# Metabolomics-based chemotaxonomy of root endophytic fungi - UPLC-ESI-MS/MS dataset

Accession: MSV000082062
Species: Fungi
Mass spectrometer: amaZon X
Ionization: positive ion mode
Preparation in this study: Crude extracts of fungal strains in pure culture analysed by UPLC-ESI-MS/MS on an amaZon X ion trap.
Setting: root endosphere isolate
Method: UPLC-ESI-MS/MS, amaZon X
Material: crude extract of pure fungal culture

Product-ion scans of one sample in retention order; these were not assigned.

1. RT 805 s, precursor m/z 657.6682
mz,intensity
375.163,100
376.132,26
639.376,13
640.208,13
621.230,13
569.325,12
638.398,12
461.171,10
331.097,10
636.969,10
343.236,9
641.573,8
611.208,7
409.147,7
586.453,7
515.225,7
383.202,7
622.187,7
466.210,7
319.336,7
634.252,6
583.359,6

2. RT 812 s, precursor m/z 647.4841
mz,intensity
441.250,100
591.317,50
385.156,31
442.235,25
592.307,22
645.371,20
629.258,20
347.120,19
329.121,16
386.239,12
235.065,12
291.050,11
630.379,9
535.267,7
610.264,7
613.288,6
348.117,6
385.269,5
601.208,5
611.368,5
339.186,5
423.092,5

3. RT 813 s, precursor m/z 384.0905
mz,intensity
366.155,100
216.023,44
244.065,15
258.055,13
300.050,10
367.130,9
296.058,8
341.107,8
230.051,7
272.082,7
217.066,6
365.331,5
282.098,4
245.079,2
204.047,2

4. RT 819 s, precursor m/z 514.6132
mz,intensity
422.471,100
423.465,28
240.214,22
424.499,4
496.218,3
351.350,3
241.286,2
477.294,2
440.300,2
497.098,2

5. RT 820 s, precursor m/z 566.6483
mz,intensity
387.241,100
341.303,80
388.192,48
387.714,37
342.273,12
388.692,9
385.746,6
415.187,6
386.274,5
507.168,5
509.231,4
359.234,4
389.208,4
343.331,3
417.161,3
508.251,3
254.112,2
433.174,2

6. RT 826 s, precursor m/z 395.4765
mz,intensity
311.220,100
377.296,91
293.171,40
269.158,37
378.254,36
251.142,26
307.208,25
312.196,24
325.221,19
271.176,12
241.114,11
297.202,10
294.199,10
270.156,9
283.217,8
253.149,7
213.119,7
335.266,7
223.125,6
255.155,6
295.222,6
237.087,6

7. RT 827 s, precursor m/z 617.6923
mz,intensity
571.225,100
573.201,55
581.214,54
459.139,53
569.929,51
338.678,50
601.154,50
578.742,48
471.179,47
600.147,41
536.460,41
599.347,39
534.272,38
362.053,35
588.209,34
581.960,33
411.334,30
398.928,30
607.053,29
593.022,29
267.991,29
553.210,28

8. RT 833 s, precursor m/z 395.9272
mz,intensity
377.294,100
311.205,100
269.160,44
307.189,28
293.123,27
251.160,27
378.274,21
312.159,16
325.186,13
271.115,12
297.184,11
253.169,10
252.104,9
335.261,8
194.976,8
237.121,8
279.125,8
337.255,7
283.109,7
321.196,7
215.072,7
265.173,7

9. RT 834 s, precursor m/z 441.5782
mz,intensity
215.146,100
233.117,98
287.133,77
285.167,67
423.231,67
149.064,66
187.032,61
311.312,47
189.075,46
177.134,44
269.159,43
235.097,42
417.712,41
147.116,39
247.196,38
133.030,37
203.031,36
173.082,33
191.138,32
135.028,31
423.463,29
422.334,28

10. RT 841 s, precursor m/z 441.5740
mz,intensity
423.170,100
424.270,100
422.358,83
287.129,57
217.100,49
198.953,47
233.117,46
189.183,46
215.090,45
423.408,39
149.095,37
270.220,37
405.237,34
147.127,33
419.990,32
145.014,32
301.124,31
431.119,29
235.190,28
418.949,28
395.280,28
261.228,27

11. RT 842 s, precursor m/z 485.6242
mz,intensity
466.338,100
445.056,64
315.282,54
305.152,52
295.202,51
467.105,49
468.293,47
467.351,42
441.249,41
464.691,36
469.107,31
438.323,30
327.211,29
255.191,29
462.294,29
312.144,26
359.162,26
421.232,26
439.486,25
283.169,24
256.188,24
449.304,24

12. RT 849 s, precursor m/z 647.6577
mz,intensity
441.214,100
591.296,53
385.199,41
442.253,23
592.260,16
347.117,15
329.145,13
291.016,11
235.045,9
613.282,7
386.216,7
348.131,6
629.231,5
423.158,5
601.258,5
330.143,4
645.328,4
367.145,4
443.295,3
527.502,3
593.326,3
536.276,3

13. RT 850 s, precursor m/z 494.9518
mz,intensity
270.290,100
298.227,17
271.213,11
268.197,11
475.251,10
476.307,6
477.180,6
445.178,6
461.226,6
395.044,5
242.272,5
448.334,5
282.933,5
479.203,5
477.445,4
436.428,4
493.084,4
410.993,4
353.164,4
458.084,4
449.772,3
171.991,3

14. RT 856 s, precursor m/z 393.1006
mz,intensity
149.005,100
278.987,51
167.013,31
281.140,21
260.252,18
113.137,14
279.997,13
149.982,10
261.084,9
260.741,7
268.124,5
168.112,4
278.173,4
282.040,3
376.970,3
187.117,3
349.147,2
259.787,2
238.084,2
151.007,2
249.001,2
374.208,2

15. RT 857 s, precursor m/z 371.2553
mz,intensity
129.038,100
146.998,57
259.078,56
111.050,33
240.952,25
241.801,7
268.223,6
241.123,4
355.048,4
259.782,3
227.043,3
235.116,3
258.249,2
326.147,2
355.991,2

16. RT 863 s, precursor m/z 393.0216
mz,intensity
148.997,100
279.062,46
166.996,37
268.123,25
269.151,12
375.329,11
113.113,11
260.985,11
259.854,9
267.114,7
149.986,7
321.194,6
235.111,5
225.122,5
151.081,5
280.133,5
213.093,5
323.223,5
279.726,5
280.932,5
347.023,4
374.196,4

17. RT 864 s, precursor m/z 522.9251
mz,intensity
298.315,100
270.309,67
299.293,14
271.277,11
296.340,3
475.328,2

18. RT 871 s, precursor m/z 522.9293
mz,intensity
298.286,100
270.285,76
299.337,30
505.321,12
268.297,11
395.727,9
502.109,8
465.184,8
271.276,7
491.329,7
479.156,6
502.731,6
500.788,6
501.257,5
475.449,5
500.322,5
197.163,5
476.424,5
395.116,4
374.230,4
465.557,4
419.181,4

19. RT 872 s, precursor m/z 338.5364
mz,intensity
303.261,100
321.234,78
184.936,15
322.368,13
226.214,12
177.172,12
292.053,11
163.101,11
149.106,11
310.152,11
296.218,9
304.275,9
135.120,9
123.105,9
153.112,9
109.135,8
125.115,8
159.022,8
253.090,7
170.144,7
233.173,7
191.195,7

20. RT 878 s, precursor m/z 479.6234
mz,intensity
197.063,100
198.005,15
463.226,13
239.043,13
409.928,10
404.178,10
422.709,9
462.425,9
265.298,9
419.210,8
407.258,7
207.053,7
248.095,7
418.222,7
462.202,7
265.061,6
463.456,6
331.834,6
279.116,6
361.273,5
461.121,5
367.116,5

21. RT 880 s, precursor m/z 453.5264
mz,intensity
436.286,100
239.102,95
435.131,71
435.342,43
407.284,40
244.119,37
197.084,27
409.244,23
434.224,21
327.272,18
268.301,17
419.262,14
281.205,13
420.234,12
408.367,12
365.055,12
437.419,11
240.021,11
283.086,11
434.750,10
353.301,10
197.979,10

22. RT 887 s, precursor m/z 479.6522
mz,intensity
197.090,100
462.335,58
239.090,32
461.103,32
457.838,30
458.188,29
273.116,24
267.137,22
460.106,21
435.123,21
447.123,18
437.707,18
352.245,18
463.260,18
355.112,17
139.053,17
242.271,15
425.182,15
470.772,14
430.803,14
340.110,13
461.214,13

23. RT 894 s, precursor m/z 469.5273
mz,intensity
451.157,100
413.168,69
230.143,65
300.147,49
369.087,42
452.466,38
313.060,37
414.310,29
425.241,27
451.409,26
379.772,23
265.147,23
432.272,22
406.336,21
285.709,20
402.827,19
447.397,19
270.209,19
271.278,18
252.179,17
283.193,16
365.116,15

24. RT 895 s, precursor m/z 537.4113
mz,intensity
255.103,100
491.325,17
197.036,10
256.129,8
213.045,7
492.384,6
479.283,3
257.224,3

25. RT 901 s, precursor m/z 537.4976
mz,intensity
255.100,100
197.068,14
497.206,11
256.092,9
213.076,8
257.139,3
519.442,3
297.202,3
479.341,2
196.080,2
492.283,2

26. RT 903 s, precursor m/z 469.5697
mz,intensity
413.139,100
313.068,36
357.045,25
283.059,23
339.195,19
328.228,18
451.194,18
405.234,16
414.200,16
340.232,15
256.991,15
329.133,14
300.194,13
369.257,12
177.070,12
349.095,11
442.248,11
422.122,10
393.194,10
327.167,10
358.083,10
386.171,10

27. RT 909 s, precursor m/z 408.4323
mz,intensity
366.252,100
350.244,94
390.245,39
380.236,37
226.124,32
364.278,31
367.258,29
268.089,26
351.199,21
240.164,21
308.185,16
391.256,15
381.224,15
365.226,12
322.241,11
269.130,10
294.159,9
336.127,8
352.237,7
227.146,7
255.144,6
241.109,5

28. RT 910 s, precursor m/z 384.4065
mz,intensity
366.151,100
215.998,44
367.117,22
244.019,14
258.067,14
296.089,6
300.098,6
272.108,5
216.965,4
230.062,4
282.039,3
256.050,3
245.016,2

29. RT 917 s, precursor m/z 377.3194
mz,intensity
293.157,100
251.158,53
253.172,22
283.213,17
307.181,17
294.114,16
157.094,14
297.125,13
252.204,12
237.137,12
249.101,11
183.111,10
197.075,10
213.178,10
269.227,10
279.145,10
195.089,9
223.115,9
227.142,9
199.152,8
225.107,7
171.156,7

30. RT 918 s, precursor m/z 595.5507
mz,intensity
313.136,100
255.119,31
314.131,15
271.111,14
213.059,6
256.090,5
272.096,3
315.182,2
373.147,2
174.995,2
311.176,2
481.116,2

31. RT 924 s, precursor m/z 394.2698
mz,intensity
134.105,100
322.224,36
323.180,31
173.064,25
282.176,12
324.225,11
135.104,7
213.167,5
308.226,4
195.058,3
251.093,3
252.059,3
155.052,3
171.119,2
174.092,2
249.169,2
336.247,2
375.352,2

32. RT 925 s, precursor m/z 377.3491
mz,intensity
293.191,100
251.155,46
294.184,27
253.155,23
307.207,23
283.214,17
297.184,15
252.175,13
183.133,13
335.212,10
213.096,9
227.152,9
269.184,8
237.154,8
195.134,7
211.141,7
197.124,7
185.182,7
279.202,6
223.126,6
199.104,6
155.084,6

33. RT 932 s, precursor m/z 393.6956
mz,intensity
268.111,100
269.118,43
267.133,22
335.243,15
251.106,8
211.086,8
199.064,8
270.126,7
309.164,7
375.239,6
283.176,6
253.147,4
185.063,4
241.108,4
213.080,3
254.162,3
336.174,3
281.107,3
225.161,3
209.128,3
171.087,3
323.208,2

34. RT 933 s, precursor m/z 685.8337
mz,intensity
616.303,100
640.241,74
599.430,65
635.304,65
515.303,45
441.271,35
627.491,26
615.428,22
617.464,21
455.240,17
430.834,17
394.302,15
545.173,5
629.362,5
666.299,4

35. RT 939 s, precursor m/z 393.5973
mz,intensity
268.138,100
269.117,37
267.161,16
335.213,14
211.098,10
251.161,10
199.095,8
375.243,5
270.155,5
213.075,5
241.160,5
265.159,4
291.204,4
253.094,4
225.071,4
134.095,4
309.157,4
171.079,4
336.229,4
239.185,3
249.104,3
297.189,3

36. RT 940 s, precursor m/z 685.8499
mz,intensity
429.305,100
668.347,75
640.341,57
489.314,45
616.413,32
371.223,30
617.348,28
515.303,25
615.532,25
669.247,25
428.934,23
611.367,21
387.147,20
643.209,17
388.091,17
612.229,16
669.498,16
411.272,16
620.866,15
531.366,15
389.085,14
239.147,13

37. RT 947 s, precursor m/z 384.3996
mz,intensity
366.135,100
216.054,47
367.145,24
258.098,12
244.049,12
300.091,7
217.063,6
296.061,6
272.104,4
229.994,4
245.069,3
231.054,3
256.073,3
270.094,3
282.031,3
297.089,2
259.167,2

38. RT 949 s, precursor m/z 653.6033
mz,intensity
371.165,100
313.121,27
317.105,21
329.154,20
372.177,18
373.220,14
271.050,9
635.285,9
314.201,8
636.316,7
553.259,5
484.215,4
567.282,4
228.835,4
499.245,3
331.091,3
593.249,3
437.240,3
569.305,3
263.084,3
512.209,3
552.432,3

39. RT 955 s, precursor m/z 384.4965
mz,intensity
366.154,100
216.023,45
367.201,22
244.047,14
300.105,8
258.087,8
296.082,7
217.047,7
230.059,6
272.094,6
245.096,4
270.072,3
259.028,3
282.091,2

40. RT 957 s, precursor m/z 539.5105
mz,intensity
255.119,100
427.283,83
522.597,35
401.216,34
256.198,26
523.479,25
282.287,20
443.341,13
327.190,13
415.190,12
413.228,12
520.715,10
428.239,8
521.476,7
254.179,7
279.835,7
219.163,7
347.224,7
491.311,6
377.178,6
311.323,6
429.245,6

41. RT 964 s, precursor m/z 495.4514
mz,intensity
441.061,100
284.989,92
283.106,78
385.070,78
340.995,50
397.066,34
239.129,23
479.325,17
449.229,15
441.210,13
240.058,12
328.989,10
229.241,10
477.304,10
476.336,9
454.206,9
453.132,9
310.116,9
334.178,9
452.044,9
375.055,9
478.375,8

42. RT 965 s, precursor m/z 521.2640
mz,intensity
477.335,100
237.043,47
478.278,40
475.083,34
519.469,29
239.166,28
377.160,26
502.223,18
499.337,18
315.269,16
501.271,14
349.168,13
238.145,12
388.241,12
504.219,11
418.818,11
475.308,11
307.840,11
461.348,11
479.329,10
474.514,10
407.240,10

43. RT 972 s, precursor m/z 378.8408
mz,intensity
295.185,100
171.116,91
195.136,88
293.144,81
151.069,59
309.224,57
294.213,56
253.111,52
361.262,49
159.022,48
283.286,47
133.079,44
307.182,39
269.179,37
265.104,37
285.244,31
267.205,31
263.210,31
251.117,29
278.174,27
333.118,27
311.834,26

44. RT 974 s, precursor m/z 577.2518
mz,intensity
575.285,100
535.288,25
393.071,12
559.177,11
405.142,9
323.302,8
295.201,7
319.196,7
536.327,7
325.271,6
321.216,6
406.317,6
560.302,6
447.174,5
265.106,5
558.521,4
535.508,4
307.912,4
277.147,3
257.174,3
471.178,3
336.085,3

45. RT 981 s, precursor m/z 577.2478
mz,intensity
535.331,100
575.300,68
295.167,61
536.352,32
325.264,19
296.133,16
253.224,14
237.033,13
319.229,10
559.225,9
575.409,9
393.091,8
405.152,7
195.136,7
394.204,7
297.152,6
163.100,6
558.238,5
537.257,5
519.411,4
515.381,4
361.419,4

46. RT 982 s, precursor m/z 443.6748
mz,intensity
261.139,100
337.051,85
315.169,79
318.268,73
427.213,69
269.147,64
259.068,58
425.394,54
401.050,50
398.198,43
135.105,42
275.740,41
426.272,41
344.063,40
327.094,39
209.008,38
409.363,38
397.166,36
384.242,36
314.173,34
396.826,32
180.928,32

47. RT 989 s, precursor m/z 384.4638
mz,intensity
366.145,100
216.001,45
367.172,27
244.044,17
258.072,16
230.049,7
217.030,6
300.068,6
296.064,6
272.059,5
245.075,4
270.070,3
282.012,3

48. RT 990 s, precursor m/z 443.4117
mz,intensity
261.103,100
399.265,66
262.087,47
426.187,43
329.179,40
344.122,39
328.678,37
374.274,33
424.190,31
425.251,30
378.897,27
263.127,26
400.142,24
218.048,23
284.154,22
351.811,22
427.316,21
337.179,21
313.109,21
200.897,21
391.741,20
365.209,19

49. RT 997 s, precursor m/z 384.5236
mz,intensity
366.145,100
216.015,41
367.132,19
258.088,13
244.085,13
296.070,7
300.074,7
272.092,6
230.063,5
216.995,5
282.050,4
270.071,3
244.998,2
242.039,2

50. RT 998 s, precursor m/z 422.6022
mz,intensity
336.226,100
134.091,57
337.221,56
148.123,20
296.213,18
195.083,13
322.180,11
377.202,10
350.240,10
338.227,9
351.277,8
135.136,6
170.045,5
196.082,4
120.014,3
162.059,3
297.184,3
260.261,3
309.273,2
194.024,2
239.093,2
359.207,2

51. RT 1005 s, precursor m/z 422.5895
mz,intensity
336.224,100
337.223,38
134.094,33
148.098,14
322.178,11
350.269,10
296.197,5
338.248,5
351.232,5
135.120,4
195.090,4
378.325,3
239.140,3

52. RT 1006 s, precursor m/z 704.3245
mz,intensity
350.164,100
577.179,76
477.249,20
232.114,16
368.103,11
351.083,9
578.154,8
478.150,8
352.087,7
351.425,6
657.257,6
667.471,5
590.241,4
459.178,4
579.216,4
578.276,4
591.186,3
534.147,3
250.073,3
255.022,3
436.335,3
373.022,3

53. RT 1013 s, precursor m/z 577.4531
mz,intensity
559.269,100
405.195,69
263.047,53
419.193,53
560.480,42
554.178,41
394.061,41
532.024,38
530.051,36
393.029,36
532.177,36
247.099,34
353.272,34
187.052,34
549.334,33
336.138,31
558.575,29
265.187,29
357.207,29
519.309,29
295.115,28
239.189,27

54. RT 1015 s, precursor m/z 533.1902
mz,intensity
531.208,100
195.068,97
251.033,59
531.418,48
339.258,40
349.171,35
487.279,32
350.043,19
473.312,16
361.209,15
340.244,13
513.357,13
353.023,12
475.291,11
449.216,11
516.382,11
515.192,10
252.135,10
307.220,10
450.359,10
496.346,9
405.266,9

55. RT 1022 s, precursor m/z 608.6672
mz,intensity
355.016,100
551.174,51
592.409,51
306.268,50
547.448,41
606.271,34
519.372,31
268.871,31
589.350,30
565.300,27
529.322,26
437.147,24
577.931,21
327.009,20
339.209,19
569.366,19
199.959,19
561.866,18
421.180,16
426.366,16
591.085,15
255.237,15

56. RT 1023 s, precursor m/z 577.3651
mz,intensity
575.275,100
297.162,24
508.305,17
265.208,16
421.319,10
560.292,9
405.352,9
393.133,9
559.260,9
355.022,9
205.220,8
541.453,7
525.409,7
357.092,7
319.164,7
536.272,7
342.335,7
433.241,6
443.372,6
255.121,6
314.084,6
241.147,6

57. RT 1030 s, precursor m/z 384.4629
mz,intensity
366.159,100
216.050,44
367.138,31
244.070,17
258.032,12
230.081,7
296.123,7
217.050,6
300.073,6
272.127,4
282.117,4
245.045,3
248.049,3
259.103,2
270.082,2
297.089,2

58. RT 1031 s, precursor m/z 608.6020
mz,intensity
354.998,100
590.383,25
339.169,19
575.372,16
249.148,15
564.396,15
351.218,15
551.126,13
287.337,13
565.116,12
266.915,12
284.910,12
312.210,12
302.928,11
573.448,11
353.148,11
511.210,11
460.179,10
508.245,9
543.931,9
549.356,9
373.335,9

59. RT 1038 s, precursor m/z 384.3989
mz,intensity
366.124,100
216.003,52
367.137,23
244.052,14
258.038,11
272.102,7
217.064,6
300.094,6
230.021,6
296.092,6
270.065,4
282.049,3
245.029,2

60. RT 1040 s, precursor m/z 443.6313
mz,intensity
261.066,100
316.190,36
337.010,34
374.243,34
368.152,27
293.032,24
341.234,22
318.187,22
399.185,21
377.194,20
427.025,20
245.050,19
371.287,18
218.074,17
422.193,16
360.160,16
184.960,16
265.866,15
174.972,15
397.110,15
195.837,15
275.009,14

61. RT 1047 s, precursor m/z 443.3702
mz,intensity
261.066,100
427.300,84
424.372,50
275.113,47
399.238,37
397.132,36
374.167,32
344.090,30
345.205,30
318.195,29
423.930,29
337.017,29
330.200,25
287.147,25
257.991,25
403.209,25
380.085,22
422.150,22
398.036,22
424.898,20
382.960,20
426.179,20

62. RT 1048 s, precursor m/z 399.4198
mz,intensity
300.111,100
296.271,69
147.114,52
311.310,37
382.025,37
217.024,35
130.047,29
243.957,26
380.238,25
368.231,24
381.204,23
355.022,22
173.085,20
383.160,20
354.061,19
352.221,18
263.084,18
267.022,17
187.002,16
218.147,16
301.063,15
357.178,14

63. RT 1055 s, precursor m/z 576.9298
mz,intensity
575.317,100
235.077,25
393.206,18
291.121,13
405.101,13
204.053,11
195.007,10
526.456,9
553.282,8
263.090,8
295.053,7
517.365,7
337.084,7
560.334,6
265.106,6
404.272,5
313.299,5
471.054,5
430.959,5
476.055,5
247.239,5
238.929,5
